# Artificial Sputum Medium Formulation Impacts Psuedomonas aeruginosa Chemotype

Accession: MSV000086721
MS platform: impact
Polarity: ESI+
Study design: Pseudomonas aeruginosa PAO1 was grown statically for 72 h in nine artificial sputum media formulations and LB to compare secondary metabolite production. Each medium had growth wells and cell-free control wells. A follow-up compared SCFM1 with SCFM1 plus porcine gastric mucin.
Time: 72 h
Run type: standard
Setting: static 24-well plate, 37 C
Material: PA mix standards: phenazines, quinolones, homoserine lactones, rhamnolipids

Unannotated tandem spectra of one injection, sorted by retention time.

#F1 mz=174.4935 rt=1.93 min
58.9903:32 62.9935:13 67.9928:25 70.9585:13 76.9998:39 86.0046:10 86.9958:14 87.9309:8 90.9861:9 91.9768:8 95.0104:9 97.9951:66 98.9761:14 99.9639:11 99.9889:10 105.9794:9 107.0000:100 108.9956:9 114.9505:8 114.9890:9 116.0072:42 116.9090:13 118.9270:8 125.0077:16 132.9421:13 134.9181:10 149.9465:8 150.9592:18

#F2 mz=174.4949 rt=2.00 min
58.9892:36 62.9924:7 67.9955:9 72.9382:8 72.9917:6 76.9989:16 95.0107:4 97.9956:70 107.0007:100 108.9963:6 114.9480:6 114.9887:12 116.0054:52 118.0016:5 123.9934:6 125.0106:9 137.0054:11 142.9553:4 149.9424:6 159.9256:4 168.9590:6

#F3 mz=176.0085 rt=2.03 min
58.9895:40 59.9807:10 62.9926:6 67.9948:49 69.0003:10 72.9947:7 77.0002:20 77.9969:5 82.9806:5 86.0048:30 86.9961:7 93.8743:5 96.0093:12 97.9693:5 97.9957:82 98.9936:13 101.0073:9 107.0014:100 107.9974:19 108.9990:12 110.9538:4 111.9892:5 116.0063:58 116.9120:4 117.0043:20 118.9247:7 125.0104:14 146.0059:5

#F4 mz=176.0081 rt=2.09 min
58.9901:46 62.9925:6 67.9948:54 72.9414:6 72.9931:13 73.9898:5 76.9996:33 86.0047:14 89.9828:6 90.9857:15 95.0089:5 97.9950:100 98.9768:44 98.9924:16 102.9529:5 107.0005:100 109.9923:6 116.0060:47 116.9086:5 116.9868:5 117.0013:13 125.0103:10 128.9573:5 129.9910:6 137.0044:7 137.9995:7 145.9161:5 146.0075:5

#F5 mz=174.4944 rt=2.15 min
58.9927:26 67.9948:40 76.9991:32 82.9733:10 86.0032:14 89.9814:12 95.0091:10 97.9958:81 98.9783:14 102.9285:21 106.9999:100 107.9856:9 108.9949:19 111.9559:8 113.9889:12 114.9492:8 116.0061:97 117.0075:8 117.0448:11 117.9175:14 124.9929:9 132.9602:9 134.9210:10 137.0032:28 145.0430:9 148.9720:15 150.9488:8 168.9671:8

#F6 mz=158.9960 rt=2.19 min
58.9922:13 62.0179:8 63.9975:16 67.9945:14 75.9775:7 77.0003:15 79.0219:100 80.0256:24 81.0178:43 84.9813:7 85.9712:5 98.9762:40 99.0107:5 102.9547:8 108.0003:6 112.9959:6 117.0583:6 117.9986:6 122.0021:9 122.9679:5 130.0181:6 131.0071:7 133.0734:5 139.0000:13

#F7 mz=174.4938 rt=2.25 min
56.9667:6 58.9916:16 63.9975:5 67.9941:60 70.9578:7 72.9930:30 76.9999:12 79.0209:6 86.0039:23 89.9847:5 97.9962:95 98.9845:6 99.9881:5 107.0010:100 107.9908:9 108.9961:6 112.9546:6 116.0066:50 120.9398:5 125.0108:5 132.9607:5 134.9211:13 137.0032:5 142.9552:9 146.0122:9 148.9750:5 150.9537:12 159.0692:5

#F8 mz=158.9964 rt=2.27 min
58.9895:23 62.9899:6 64.0010:7 65.9951:14 68.9926:10 72.9928:6 73.9900:6 79.0219:100 80.0242:15 81.0186:36 82.9849:8 86.0057:17 90.9862:8 91.0012:7 91.9817:7 97.9952:21 98.9752:29 98.9910:6 101.9015:6 102.9579:8 106.9984:7 112.9946:8 117.0039:14 121.0121:8 121.9998:7 122.9691:9 146.9679:7

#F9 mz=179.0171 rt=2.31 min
77.9995:8 84.9408:5 88.0010:11 91.0567:8 92.0587:4 97.9968:6 98.9756:9 99.9924:5 100.0065:6 101.0036:100 101.9937:6 102.9690:5 102.9973:9 104.9498:7 106.9948:6 110.0090:51 111.0070:6 115.0060:23 120.9533:5 124.9660:10 133.0477:5 138.9575:5 138.9974:14 140.0188:7 142.9730:8 151.0611:7 159.0042:10 161.0135:8

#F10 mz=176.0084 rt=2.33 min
58.9905:37 60.9600:7 61.0163:5 63.9985:5 67.9948:22 68.9848:7 72.9913:9 73.9887:5 77.0011:13 86.0045:26 87.0004:5 90.9861:11 97.9960:45 98.9765:12 98.9929:8 99.9908:9 100.9866:7 102.9575:7 107.0008:100 116.0052:32 118.0048:11 120.9526:7 125.0086:5 134.9204:5 137.0071:10 147.0042:6 148.0061:5 168.9551:5

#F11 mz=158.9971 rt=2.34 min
63.0100:8 63.9994:27 67.9938:14 77.0157:7 79.0223:100 80.0248:35 81.0185:45 84.0061:7 86.0034:6 89.0014:6 97.9937:7 98.9756:7 99.0094:5 99.9876:6 100.0109:21 102.9993:7 105.9878:7 106.9788:6 107.0033:6 112.9943:5 121.9981:5 130.0181:6 134.9761:5 147.9735:5 157.0085:6

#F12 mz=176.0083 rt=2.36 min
58.9896:47 59.9880:9 67.9944:36 68.9860:6 72.9952:8 76.9989:14 81.9970:6 86.0040:38 95.0098:11 97.9955:60 98.9761:25 98.9938:10 99.9917:19 100.0048:7 100.9825:5 101.9793:6 107.0004:100 107.9987:10 108.9954:15 116.0058:39 117.0005:10 120.9863:5 134.9228:6 134.9794:5 135.9268:5 138.9093:5 146.0075:6 149.9680:5

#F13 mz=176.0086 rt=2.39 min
58.9896:30 62.0216:8 63.9985:4 67.9941:35 72.9938:15 76.9258:6 76.9991:22 78.9984:4 81.9955:5 82.9721:4 86.9975:15 91.0598:5 95.0093:7 97.9959:52 98.9759:36 98.9926:17 99.9908:10 100.9822:6 107.0007:100 107.9891:5 116.0056:46 117.0035:8 124.9806:5 125.0097:14 130.1223:6 134.9237:6 137.0052:6 138.0017:4

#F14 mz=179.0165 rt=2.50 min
62.9911:5 79.0219:6 80.0229:4 88.0030:5 98.9743:15 99.9905:6 101.0039:100 102.0041:8 110.0102:14 112.9928:5 115.0046:9 131.9911:5 132.9994:7 138.9960:4 141.0126:5

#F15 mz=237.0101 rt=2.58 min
98.9760:100 100.9737:7 101.9092:6 116.9850:9 137.0282:9 142.9534:11 156.8980:5 160.9584:7 165.9480:7 168.9957:6 176.9898:38 180.0695:6 183.0883:6 196.0084:10

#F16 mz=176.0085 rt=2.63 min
58.9904:52 64.9872:6 67.9937:38 70.9599:9 72.9928:12 76.9999:53 77.9898:4 86.0058:13 87.9309:5 90.9853:12 91.9799:9 97.9957:52 98.9761:38 98.9966:6 99.9912:20 107.0007:100 107.9987:6 116.0059:70 116.9102:5 117.0037:11 118.0072:10 134.9169:7 134.9795:12 137.9995:5 145.0500:5 146.0050:19 149.9468:5 150.9761:6

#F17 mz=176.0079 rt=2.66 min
58.9897:48 67.9939:100 69.9912:10 72.9926:8 76.9992:39 77.9996:7 86.0050:21 87.0044:8 88.0003:10 90.9837:16 95.0091:11 97.9952:90 98.9761:35 99.9872:25 100.9547:8 103.0552:7 105.9800:8 106.9988:68 107.9999:12 108.9594:9 115.9825:8 116.0062:48 116.9681:7 117.0037:7 120.0787:7 146.0068:11 158.0615:12 160.1106:6

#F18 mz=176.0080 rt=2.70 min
58.9886:38 67.9944:90 70.9611:6 74.9627:5 74.9749:5 77.0022:18 81.9952:6 86.0047:30 90.9868:18 91.9784:9 93.9393:7 97.9953:92 98.9759:13 100.0000:5 107.0005:100 107.9982:13 115.0049:5 116.0058:89 116.9730:5 117.0039:7 123.9931:10 137.0043:14 142.9552:6 146.0112:8 149.9427:7

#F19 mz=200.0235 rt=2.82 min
74.9355:6 92.9534:6 98.9760:100 100.0040:15 102.9974:8 104.9497:7 104.9932:6 112.9975:11 116.9858:23 119.9753:12 121.0132:24 123.0052:6 123.9918:7 126.9702:7 130.0155:31 131.0127:14 137.9643:6 139.0020:6 141.0231:5 145.9905:5 163.0041:7

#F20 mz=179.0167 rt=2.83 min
60.9871:15 75.9118:6 88.0004:9 90.9788:7 98.9758:23 98.9951:9 99.9922:9 101.0037:100 101.9507:5 101.9951:6 102.9993:5 106.9948:13 108.9957:7 110.0095:43 110.9835:6 116.0064:7 118.0004:8 125.9680:5 140.0153:11 140.9958:10 159.0050:10

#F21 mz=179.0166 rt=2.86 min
79.0206:8 86.0092:6 90.9801:6 92.9883:7 98.9765:24 99.9797:6 100.0017:7 101.0035:100 102.0062:6 103.0019:5 104.9786:7 107.0005:11 110.0097:20 115.0517:6 117.0038:5 117.9886:6 118.0142:6 119.0133:7 124.9967:5 126.0121:6 140.0105:11 145.9885:5 150.9989:6 156.9730:9 165.9926:6 167.0045:6

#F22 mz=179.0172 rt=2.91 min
56.9654:6 60.9856:8 63.9983:9 69.9911:11 78.9953:6 98.9768:11 99.9924:7 101.0043:100 102.0015:6 107.0015:7 107.9963:11 109.9938:7 110.0079:27 115.0071:13 116.0045:7 118.0020:7 119.0182:6 119.0526:9 120.9513:6 125.9662:6 125.9891:11 126.9613:6 133.9953:6 137.9272:6 138.9959:17 141.0136:10 147.9809:6 163.0462:8

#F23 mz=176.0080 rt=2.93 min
58.9906:36 67.9936:79 68.9923:10 69.9898:8 70.0662:7 72.9929:30 76.9990:93 81.0176:7 86.0045:26 89.9787:16 90.9899:18 91.9496:10 95.0107:9 97.9963:86 98.9763:61 98.9922:21 104.9899:7 105.9162:7 107.0004:76 107.9985:7 108.9939:11 116.0050:100 116.1555:7 125.0106:15 134.9262:9 137.0033:9 137.0228:9 150.9524:7

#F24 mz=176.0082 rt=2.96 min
50.9749:7 58.9888:14 67.9951:43 69.9918:11 70.0846:7 72.9909:13 76.9995:42 79.0221:5 82.9705:5 86.0055:27 89.9813:8 90.9853:12 96.9742:9 97.9953:53 98.9753:13 98.9927:15 107.0005:74 107.9982:21 108.9975:18 110.9553:5 116.0051:100 116.9324:8 116.9886:15 118.0003:5 119.0148:7 125.0122:9 137.0007:10 146.0089:18

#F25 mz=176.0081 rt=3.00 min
58.9891:37 58.9991:12 60.9906:5 67.9937:17 72.9914:15 76.9998:31 86.0047:13 90.9846:5 91.9798:6 92.9004:5 97.9957:100 98.9776:30 98.9961:8 99.9930:11 105.9826:8 107.0010:88 107.9888:11 108.9956:5 109.9889:11 114.9204:5 116.0051:33 116.9870:5 125.0087:12 131.0759:7 137.0003:11 145.0806:8 148.0002:6 150.9528:9

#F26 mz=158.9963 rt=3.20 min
58.9898:8 59.9869:12 62.0180:11 62.9925:7 63.9991:14 65.0012:7 65.9947:8 67.9942:23 76.9990:14 79.0218:100 80.0256:45 81.0183:62 82.0210:5 83.0724:6 89.9872:9 90.9786:8 98.9767:27 98.9924:14 99.9939:6 100.0096:7 100.9961:7 102.9577:6 103.0551:8 107.0014:5 117.0055:12 122.9720:5 123.0065:8 144.9917:7

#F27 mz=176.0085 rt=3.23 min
58.9906:80 67.9950:98 76.9981:49 79.0221:15 85.9681:10 86.0042:72 87.0004:11 87.9294:10 89.9813:13 90.9842:41 91.0583:10 92.9761:11 97.9965:98 98.9776:48 98.9926:37 99.9902:30 102.9531:16 106.9996:96 108.9991:16 110.9555:10 116.0051:100 116.9860:17 118.0687:12 125.0100:31 132.0688:10 137.0031:59 157.0185:10 158.0362:11

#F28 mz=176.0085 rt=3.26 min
58.9894:38 59.9868:7 60.9931:15 67.9939:49 72.9935:21 76.9987:34 81.9968:7 82.9719:8 86.0051:22 86.9929:7 89.9797:9 90.9865:22 95.0088:7 97.9954:100 98.9740:36 100.9820:8 105.9812:7 107.0019:81 107.9986:7 114.9860:7 116.0050:40 117.0071:14 118.0031:18 125.0122:7 137.0024:8 138.0067:9 139.0092:6 149.9543:7

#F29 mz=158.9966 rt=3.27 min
58.9911:5 61.0140:9 62.9934:8 63.9989:19 67.9938:18 77.0004:6 77.9967:8 79.0222:100 80.0254:22 81.0190:45 87.0017:6 91.9798:6 98.9775:20 99.9905:6 102.9881:6 107.0028:5 107.9984:6 108.9939:9 109.0072:7 116.0062:7 122.0027:6 128.9753:5 135.9798:4

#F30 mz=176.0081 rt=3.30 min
58.9896:44 62.9928:16 67.9949:46 68.9923:7 72.9939:14 76.9997:31 77.9968:7 81.0173:6 86.0025:15 89.9634:5 90.9855:18 95.0096:10 97.9958:100 98.9759:40 98.9947:6 102.9545:6 105.9779:6 107.0004:91 108.0013:25 108.9966:14 110.0075:7 116.0044:81 117.0045:12 119.9561:6 120.0045:5 126.0105:6 134.9123:12 146.0073:13

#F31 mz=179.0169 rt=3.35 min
78.0453:11 84.9406:6 86.0062:5 95.0505:8 98.9747:30 99.1282:6 99.9922:14 101.0033:100 101.9935:6 102.9530:6 108.9956:6 110.0099:33 114.0664:8 115.0060:19 123.9774:7 124.9645:5 125.9697:5 132.9987:14 138.0256:5 140.0087:13 140.9977:8 158.0159:12 159.0082:7 171.9579:6

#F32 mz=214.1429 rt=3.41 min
58.9924:5 76.9992:15 86.0060:5 90.9829:5 97.9955:99 98.9943:7 105.9824:4 107.0000:100 107.9984:4 114.9473:11 114.9825:5 116.0053:45 123.9915:4 125.0102:4 131.9505:9 132.9570:12 134.9628:4 136.0615:4 136.0770:5 137.0020:16 142.9550:11 146.0091:9 147.0076:5 149.9656:5

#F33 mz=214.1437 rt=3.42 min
58.9886:12 61.0129:8 67.9960:5 71.9981:5 97.9953:80 99.9891:5 102.0548:8 105.9824:9 107.0005:100 114.9484:9 114.9724:8 116.0051:72 117.0054:5 121.9715:6 123.9961:6 125.0100:10 132.9583:37 137.0020:47 139.0333:6 142.9543:28 143.0604:5 146.0075:27 147.0039:8 150.9662:7 158.9342:5 177.9388:7 185.0681:5 192.9606:6

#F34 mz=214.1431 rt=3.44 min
58.9893:12 67.9929:7 70.9586:4 72.9389:8 76.9994:16 90.9463:5 90.9905:5 97.9957:100 100.0144:4 107.0003:81 107.0338:4 107.9970:4 114.9487:14 114.9858:9 116.0060:62 125.0102:12 131.9485:7 132.9587:30 137.0005:30 142.9563:8 146.0065:22 150.9585:5 156.9423:6

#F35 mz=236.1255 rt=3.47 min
68.9625:6 79.0249:8 97.9939:7 98.9767:100 102.9515:7 105.0354:6 106.9986:13 116.9919:6 123.0800:8 124.0776:6 127.0537:6 133.9574:6 136.0719:8 140.9653:7 145.0257:8 150.9702:6 163.0807:5 163.9830:6 173.9848:6 176.9884:23 177.0132:6 187.0440:6 206.9782:6 217.9762:6

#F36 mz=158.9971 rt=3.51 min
58.9883:13 61.0148:11 63.0262:9 63.9994:8 64.0175:11 65.0024:8 65.9966:10 67.9945:18 72.9939:9 77.0004:9 79.0225:80 80.0260:9 81.0179:100 86.0028:14 92.9443:11 97.9970:10 98.9753:12 100.9817:6 102.9532:5 107.0029:16 108.0005:7 108.9894:9 109.0163:6 112.9980:10 116.0057:14 120.9880:7 139.0007:8

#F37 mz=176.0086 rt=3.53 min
58.9909:10 60.9845:6 63.9996:7 67.9942:52 68.9846:5 72.9927:6 76.9998:34 77.9982:8 79.0227:7 86.0045:19 86.9944:5 91.9784:4 97.9953:44 98.9754:17 99.9891:11 100.9834:4 102.9537:6 107.0007:100 107.0683:6 107.9988:16 108.9959:6 116.0048:49 116.9090:10 116.9853:6 125.0122:6 137.0019:15 146.0090:5

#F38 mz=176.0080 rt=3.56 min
58.9899:28 62.9916:10 64.0004:6 67.9937:49 68.9926:6 72.9918:29 76.9992:38 77.9898:5 86.0071:13 88.0015:6 89.9797:4 91.9798:5 95.0105:5 97.9956:91 98.9751:22 98.9915:8 99.9872:9 102.9563:9 107.0004:100 107.9971:9 108.9951:9 116.0063:76 117.0026:12 126.0085:5 134.9177:7 134.9740:4 136.9999:10 146.0072:4

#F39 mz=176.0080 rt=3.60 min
58.9902:36 59.9891:6 62.9912:5 67.9950:42 68.9872:5 72.9926:20 76.9995:45 81.9965:5 86.0055:14 90.9882:4 91.9755:9 91.9856:7 95.0085:11 97.9951:100 98.9752:6 98.9926:13 100.9846:7 107.0002:87 107.9976:9 108.9952:11 116.0060:74 117.0029:8 134.9409:4 137.0011:8 146.0067:6

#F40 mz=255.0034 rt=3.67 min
98.9766:78 108.0628:7 114.9502:11 116.0070:15 131.9515:6 132.9598:12 138.0496:4 142.0514:4 142.9560:17 153.0588:4 154.0682:7 155.0735:5 166.0678:5 176.9894:25 179.0605:7 180.0686:13 181.0778:24 193.0753:6 195.0015:22 208.0610:7 209.0697:64 210.0732:15 213.0653:5 237.0650:100 238.0703:22

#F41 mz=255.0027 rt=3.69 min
98.9762:90 113.1031:4 116.9881:9 125.0176:7 127.0517:5 132.9609:6 142.9544:16 154.0497:4 154.0654:6 159.0071:5 173.9606:11 176.0803:6 176.9876:44 178.9856:4 180.0688:18 181.0735:27 184.1121:5 191.0583:7 192.0680:11 193.0750:18 194.9992:6 206.0689:7 207.0513:6 209.0698:66 210.0754:14 219.1235:5 237.0648:100 238.0678:5

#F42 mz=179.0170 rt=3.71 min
91.0523:4 91.9831:6 92.9927:5 98.0015:9 98.9765:11 98.9921:5 99.9923:5 101.0047:100 102.9545:4 107.9987:6 108.9956:9 110.0091:34 111.0076:11 115.0097:5 116.9663:8 119.0139:13 120.9896:5 121.0173:5 124.9665:5 127.0163:6 128.9631:4 133.0004:4 139.0334:5 140.9962:9 144.0321:4 159.0051:5 160.9986:5

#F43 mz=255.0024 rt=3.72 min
93.0701:8 98.9766:100 99.9781:4 114.9476:13 116.9866:17 132.9589:18 142.9525:8 155.9702:8 161.9646:4 166.0647:6 173.0056:4 173.9626:8 176.9906:20 180.0666:22 181.0758:20 182.0773:6 193.0777:23 195.0039:10 208.0612:11 209.0714:33 210.0750:7 236.7706:4 237.0662:43

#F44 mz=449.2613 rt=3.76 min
233.1197:6 236.1246:100 237.1278:11 242.1240:10

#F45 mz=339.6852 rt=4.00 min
152.0007:5 220.1292:6 229.1336:6 233.1170:100 234.1208:8 242.1221:81 244.1218:5 251.1308:8 252.0904:25 270.1019:7

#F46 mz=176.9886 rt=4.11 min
58.9926:28 60.9858:11 67.9938:70 72.9899:11 76.9997:54 82.9732:12 83.9701:11 86.0056:47 87.9929:11 90.9863:10 92.0570:8 95.0107:8 97.9955:56 98.9772:46 98.9932:32 99.9899:17 100.9737:8 101.0044:33 105.9781:11 106.9999:100 107.9969:19 108.9972:25 116.0066:40 117.0038:10 124.9892:9 137.1075:10 140.0115:9 146.0076:13

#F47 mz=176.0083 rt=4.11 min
58.9885:12 60.0257:19 62.9923:13 67.9926:23 72.9926:19 77.0017:36 89.9827:19 91.0558:14 97.9961:84 98.9751:100 99.9752:13 99.9937:12 106.9994:75 108.9974:10 109.9857:11 116.0053:79 116.9681:11 116.9935:16 137.9978:11 146.0091:20 151.9814:11

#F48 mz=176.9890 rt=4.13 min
58.9896:63 59.9880:12 60.9870:10 67.9941:40 76.9988:54 82.9732:16 86.0064:16 87.0034:10 87.9929:9 95.0135:13 97.9961:74 98.9762:43 98.9935:8 99.9909:25 100.9802:9 101.0036:38 102.9500:7 107.0009:100 107.9957:11 110.0088:18 115.0047:8 116.0051:56 116.9675:14 117.0068:8 125.0070:8 137.0035:14 137.9978:9

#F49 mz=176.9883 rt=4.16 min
58.9904:55 60.9870:13 67.9951:27 72.9911:10 76.9995:43 86.0040:32 90.9859:9 97.9957:63 98.9760:100 98.9944:30 99.9905:47 101.0035:60 106.9988:96 108.0044:33 109.0102:11 116.0067:77 116.1215:10 116.9854:26 118.0003:9 132.0795:9 136.9997:18 150.0736:13 152.0594:16

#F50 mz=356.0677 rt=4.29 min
95.0625:5 98.9746:5 140.9236:5 179.0038:5 179.0590:20 181.0746:15 188.0008:6 198.9508:9 200.8895:5 207.0545:100 209.0643:5 216.9475:9 219.0242:48 220.0269:8 225.0642:10 236.9476:6 237.0321:18 241.0216:5 244.0426:30 245.0488:5 253.0443:15 255.0435:8 256.0478:6 256.9630:5 262.0476:5 263.0167:11 295.1991:6 330.9630:6

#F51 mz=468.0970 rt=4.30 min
207.0542:16 219.0226:10 225.0647:10 237.0326:5 244.0392:8 247.0466:100 253.0429:13 263.0133:6
